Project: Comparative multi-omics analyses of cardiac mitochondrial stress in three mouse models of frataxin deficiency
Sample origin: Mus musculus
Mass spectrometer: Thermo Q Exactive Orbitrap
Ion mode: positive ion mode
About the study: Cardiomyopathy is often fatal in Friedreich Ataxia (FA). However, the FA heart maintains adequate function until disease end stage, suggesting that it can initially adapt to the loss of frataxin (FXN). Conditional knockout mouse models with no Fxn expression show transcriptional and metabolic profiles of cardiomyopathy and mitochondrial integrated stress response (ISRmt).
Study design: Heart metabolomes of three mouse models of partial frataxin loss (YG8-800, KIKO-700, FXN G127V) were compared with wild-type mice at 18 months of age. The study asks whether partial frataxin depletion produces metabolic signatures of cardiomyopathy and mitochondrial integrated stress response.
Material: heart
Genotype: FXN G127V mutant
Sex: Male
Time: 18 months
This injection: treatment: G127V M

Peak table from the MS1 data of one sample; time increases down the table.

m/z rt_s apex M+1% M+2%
589.045 804 8.0e4 - -
298.993 804 5.0e4 - -
849.075 804 4.8e4 - -
665.040 804 4.2e4 - -
494.938 804 4.2e4 - -
437.988 804 3.5e4 - -
503.057 804 2.8e4 - -
827.093 804 2.7e4 - -
543.049 805 2.8e5 18 -
207.005 805 2.7e5 8 -
305.001 805 1.8e5 - -
98.984 805 1.2e5 - -
565.031 805 9.7e4 - -
538.083 805 6.6e4 - -
109.028 805 5.5e4 - -
242.042 805 4.6e4 - -
340.010 805 4.2e4 - -
781.096 805 3.5e4 - -
803.079 805 3.3e4 - -
494.107 805 2.8e4 - -
825.061 805 2.7e4 - -
422.011 805 2.6e4 - -
402.978 806 1.5e5 - -
389.096 806 1.5e5 17 -
359.085 806 9.0e4 - -
478.960 806 3.6e4 - -
198.168 806 3.2e4 - -
364.100 806 2.7e4 - -
189.066 806 2.4e4 - -
324.033 806 2.4e4 - -
255.098 808 1.7e5 14 -
185.129 808 1.3e5 - -
183.077 808 2.6e4 - -
160.061 809 3.4e4 - -
114.063 810 3.3e4 - -
333.169 810 2.7e4 - -
369.250 812 3.2e5 18 -
160.133 812 2.8e5 - -
144.102 812 1.6e5 - -
744.083 812 1.2e5 20 -
258.110 812 1.2e5 - -
114.070 812 5.6e4 - -
554.123 812 4.6e4 - -
424.960 812 4.4e4 - -
309.166 812 4.4e4 - -
333.058 812 3.9e4 - -
759.223 812 3.2e4 - -
173.071 812 3.0e4 - -
220.118 812 2.8e4 - -
351.069 812 2.8e4 - -
302.054 812 2.5e4 - -
277.103 814 3.3e4 - -
414.884 816 2.7e4 - -
566.079 817 3.1e4 - -
395.894 817 2.7e4 - -
166.052 818 5.1e4 - -
252.993 818 3.9e4 - -
158.922 818 2.5e4 - -
379.916 820 3.0e4 - -
382.866 820 2.7e4 - -
340.081 821 1.7e5 - -
529.988 821 6.7e4 - -
571.000 821 5.6e4 - -
362.063 821 4.1e4 - -
318.059 821 3.2e4 - -
262.907 822 1.2e5 - -
189.150 822 2.8e4 - -
460.837 822 2.4e4 - -
263.087 824 1.1e5 - -
260.011 824 7.3e4 - -
263.028 824 6.2e4 - -
176.038 824 6.0e4 - -
290.098 824 5.5e4 - -
279.005 824 5.5e4 - -
297.917 824 5.4e4 - -
209.129 824 5.2e4 - -
288.048 824 4.1e4 - -
189.169 824 3.4e4 - -
274.014 825 4.8e4 - -
191.164 825 3.3e4 - -
222.001 825 3.0e4 - -
144.138 828 5.1e4 - -
298.187 829 1.8e5 13 -
637.140 829 5.5e4 - -
658.128 829 3.0e4 - -
146.165 829 2.4e4 - -
307.083 830 1.4e5 23 -
749.083 830 5.2e4 - -
190.157 830 4.9e4 - -
205.155 831 1.0e5 - -
651.107 831 6.8e4 - -
735.094 831 4.3e4 - -
733.105 831 2.8e4 - -
679.106 831 2.4e4 - -
657.124 833 1.1e5 - -
249.072 833 7.3e4 - -
333.169 833 3.5e4 - -
70.570 833 2.5e4 - -
175.144 834 2.1e5 - -
189.169 834 4.3e4 - -
637.114 834 3.5e4 - -
155.118 834 3.4e4 - -
192.050 834 3.2e4 - -
215.223 834 2.7e4 - -
119.090 835 1.2e5 - -
227.223 835 2.6e4 - -
158.165 838 4.7e4 - -
270.148 838 3.3e4 - -
556.138 838 3.3e4 - -
288.228 839 3.3e4 - -
218.984 841 9.1e4 - -
146.104 841 3.4e4 - -
604.105 843 8.2e4 28 -
238.038 845 5.4e4 - -
193.132 845 3.5e4 - -
150.066 845 2.6e4 - -
264.012 845 2.4e4 - -
327.079 846 2.5e4 - -
444.032 847 3.0e4 - -
305.098 849 4.1e4 - -
164.930 850 1.3e5 - -
590.090 850 3.2e4 - -
128.954 852 7.1e4 - -
689.066 853 1.4e5 22 -
711.048 853 3.6e4 - -
259.961 854 6.6e4 - -
166.052 854 6.4e4 - -
213.121 854 2.6e4 - -
263.087 856 4.9e4 - -
242.161 856 3.5e4 - -
222.006 857 6.6e4 - -
335.046 857 3.2e4 - -
313.064 860 2.1e5 11 -
134.045 860 1.1e5 - -
397.103 860 4.2e4 - -
243.983 860 4.0e4 - -
433.024 860 2.7e4 - -
271.054 864 3.4e4 - -
114.063 864 3.1e4 - -
249.072 865 1.2e5 - -
412.005 865 3.4e4 - -
768.081 866 2.9e4 - -
336.140 868 6.6e4 - -
509.973 868 3.2e4 - -
390.023 869 2.5e5 9 -
316.952 869 4.5e4 - -
332.020 869 3.7e4 - -
385.068 870 1.6e5 - -
746.099 870 1.1e5 27 -
300.974 870 3.1e4 - -
350.030 872 3.0e4 - -
133.028 873 7.2e4 - -
158.621 873 5.4e4 - -
248.022 873 4.3e4 - -
252.977 874 7.1e4 - -
142.939 876 2.9e5 - -
183.965 876 2.5e5 - -
137.983 876 1.3e5 - -
355.057 876 9.1e4 - -
257.932 876 7.5e4 - -
244.024 876 7.1e4 - -
479.962 876 4.3e4 - -
356.076 876 3.6e4 - -
292.942 876 3.3e4 - -
158.913 876 2.7e4 - -
390.919 876 2.7e4 - -
395.874 876 2.6e4 - -
164.067 876 2.5e4 - -
360.012 877 2.6e5 9 -
390.079 877 2.9e4 - -
374.941 877 2.4e4 - -
606.085 878 4.5e4 - -
224.992 878 2.6e4 - -
133.097 880 3.1e5 - -
262.888 880 1.6e5 - -
260.001 880 1.0e5 - -
444.032 880 6.4e4 - -
204.033 880 5.1e4 - -
320.020 880 3.4e4 - -
218.975 880 3.0e4 - -
297.907 881 2.4e4 - -
164.921 885 9.8e4 - -
262.897 885 4.9e4 - -
189.135 888 1.4e5 - -
262.907 891 8.3e4 - -
260.011 891 6.5e4 - -
259.961 891 6.3e4 - -
263.028 891 6.2e4 - -
290.207 891 5.5e4 - -
180.045 891 5.2e4 - -
316.961 891 4.3e4 - -
297.917 891 3.7e4 - -
118.065 891 3.2e4 - -
327.086 891 3.2e4 - -
300.984 891 2.6e4 - -
240.925 892 4.0e4 - -
203.150 893 4.9e4 - -
218.984 895 7.8e4 - -
123.594 900 5.2e4 - -
258.980 901 4.1e4 - -
166.055 901 3.4e4 - -
133.076 901 2.8e4 - -
215.016 901 2.4e4 - -
297.057 903 7.4e4 - -
354.007 903 5.8e4 - -
332.029 903 2.6e4 - -
316.051 904 1.7e5 17 14
297.007 904 6.7e4 - -
313.034 904 4.7e4 - -
356.957 904 4.4e4 - -
369.985 904 2.8e4 - -
318.040 904 2.7e4 - -
298.995 904 2.5e4 - -
407.031 904 2.4e4 - -
275.025 905 4.7e4 - -
328.057 905 3.0e4 - -
268.163 907 1.1e5 - -
306.076 907 1.1e5 - -
238.002 907 2.9e4 - -
247.179 908 6.5e4 - -
260.172 909 5.0e4 - -
246.195 909 3.4e4 - -
120.102 912 2.8e4 - -
145.108 913 2.7e4 - -
133.076 915 3.1e4 - -
424.102 917 1.5e5 21 -
446.084 917 4.0e4 - -
584.042 917 2.8e4 - -
486.064 922 1.6e5 17 -
508.046 922 4.5e4 - -
162.113 923 2.8e5 - -
487.214 923 3.5e4 - -
193.002 923 3.3e4 - -
159.611 924 4.7e4 - -
183.975 926 1.0e5 - -
325.161 931 1.1e5 - -
456.859 931 2.4e4 - -
340.019 932 2.8e4 - -
220.925 932 2.4e4 - -
147.105 938 3.8e4 - -
112.087 942 1.8e5 - -
140.107 942 2.4e4 - -
387.030 943 3.3e4 - -
174.124 943 3.1e4 - -
234.077 944 1.6e5 - -
329.069 944 4.7e4 - -
349.062 944 3.3e4 - -
385.029 944 2.4e4 - -
229.103 946 9.0e4 - -
327.080 946 9.0e4 - -
147.107 946 7.3e4 - -
311.035 946 6.0e4 - -
245.081 946 5.7e4 - -
286.107 946 5.7e4 - -
324.063 946 4.1e4 - -
267.113 946 2.9e4 - -
331.165 946 2.8e4 - -
359.164 946 2.8e4 - -
387.018 946 2.7e4 - -
340.190 946 2.6e4 - -
169.095 947 3.1e5 7 -
129.102 947 1.9e5 - -
102.091 947 8.8e4 - -
289.054 947 8.7e4 - -
291.113 947 8.5e4 - -
147.108 947 6.8e4 - -
251.085 947 6.7e4 - -
413.165 947 5.3e4 - -
249.103 947 4.2e4 - -
315.188 947 3.9e4 - -
365.036 947 3.8e4 - -
483.006 947 3.5e4 - -
267.071 947 3.5e4 - -
289.041 947 3.0e4 - -
293.218 947 3.0e4 - -
415.153 947 2.6e4 - -
313.095 947 2.5e4 - -
307.161 948 2.8e4 - -
358.201 950 2.3e5 14 -
128.071 950 1.8e5 - -
84.081 950 1.3e5 - -
101.107 950 2.4e4 - -
74.071 951 1.1e5 - -
147.107 953 7.8e4 - -
147.118 953 5.3e4 - -
147.121 953 4.0e4 - -
99.092 953 3.4e4 - -
598.069 955 4.7e4 - -
158.165 957 5.9e4 - -
124.024 965 3.2e4 - -
140.002 971 9.7e4 - -
143.118 971 4.8e4 - -
198.104 973 3.2e4 - -
160.060 973 2.4e4 - -
177.123 974 4.0e4 - -
144.102 975 2.9e5 - -
348.070 975 2.8e5 - -
115.063 975 2.2e5 - -
104.107 975 2.0e5 - -
167.049 975 1.8e5 - -
184.073 975 1.0e5 - -
146.118 975 9.8e4 - -
228.123 975 6.3e4 - -
218.139 975 4.2e4 - -
175.129 975 3.9e4 - -
185.021 975 2.9e4 - -
186.113 975 2.8e4 - -
370.052 975 2.5e4 - -
130.098 977 2.7e5 - -
166.052 977 7.4e4 - -
70.065 977 2.6e4 - -
158.093 978 1.8e5 - -
176.116 978 1.8e5 - -
386.207 978 6.6e4 - -
222.001 978 5.5e4 - -
355.086 978 4.7e4 - -
150.078 978 4.2e4 - -
179.090 978 4.1e4 - -
185.050 978 3.9e4 - -
319.119 978 3.8e4 - -
178.123 978 3.8e4 - -
89.115 978 3.7e4 - -
147.092 978 3.5e4 - -
172.133 978 3.4e4 - -
314.114 978 3.1e4 - -
157.109 978 2.6e4 - -
349.231 978 2.5e4 - -
219.083 979 1.8e5 - -
317.060 979 7.8e4 - -
100.039 979 5.2e4 - -
295.069 979 3.3e4 - -
295.078 981 9.4e4 - -
257.109 981 3.8e4 - -
127.098 982 2.2e5 - -
173.104 982 2.5e4 - -
134.071 984 5.4e4 - -
180.102 985 3.3e4 - -
224.087 985 2.7e4 - -
189.135 992 8.3e4 - -
142.123 992 5.8e4 - -
162.113 994 3.1e5 - -
126.022 994 2.1e5 - -
225.072 994 1.4e5 - -
164.071 994 7.8e4 - -
161.071 994 7.3e4 - -
199.039 994 4.9e4 - -
207.077 994 4.1e4 - -
163.087 994 3.3e4 - -
167.118 994 2.8e4 - -
140.045 994 2.7e4 - -
126.055 996 2.2e5 - -
240.011 996 4.3e4 - -
191.082 996 3.9e4 - -
112.059 998 2.5e4 - -
293.989 1000 3.9e4 - -
178.086 1004 3.5e4 - -
377.926 1005 2.6e4 - -
275.978 1008 6.0e4 - -
210.076 1008 2.6e4 - -
170.118 1008 2.4e4 - -
139.087 1009 7.9e4 - -
307.018 1009 3.5e4 - -
151.097 1011 1.8e5 - -
240.925 1011 2.6e4 - -
157.097 1012 4.1e4 - -
184.046 1013 4.1e4 - -
187.038 1015 2.6e4 - -
200.023 1016 1.1e5 - -
198.001 1016 4.1e4 - -
243.983 1016 3.7e4 - -
176.082 1016 2.5e4 - -
164.136 1017 5.9e4 - -
264.011 1017 4.5e4 - -
100.076 1019 2.2e5 - -
154.061 1019 4.3e4 - -
197.092 1019 2.6e4 - -
456.859 1020 2.5e4 - -
150.091 1021 3.9e4 - -
124.051 1021 2.9e4 - -
148.075 1023 2.8e4 - -
210.113 1023 2.5e4 - -
126.074 1023 2.5e4 - -
148.039 1024 2.8e4 - -
454.870 1025 3.3e4 - -
149.060 1027 8.5e4 - -
169.097 1027 5.2e4 - -
143.040 1027 2.4e4 - -
339.971 1028 5.3e4 - -
245.071 1028 3.9e4 - -
178.050 1029 3.5e4 - -
155.082 1031 7.0e4 - -
163.075 1031 3.2e4 - -
181.097 1032 3.8e4 - -
155.045 1032 3.0e4 - -
204.045 1034 7.2e4 - -
96.044 1035 2.1e5 - -
136.039 1035 5.7e4 - -
211.097 1035 5.4e4 - -
170.081 1035 2.9e4 - -
90.091 1036 1.7e5 - -
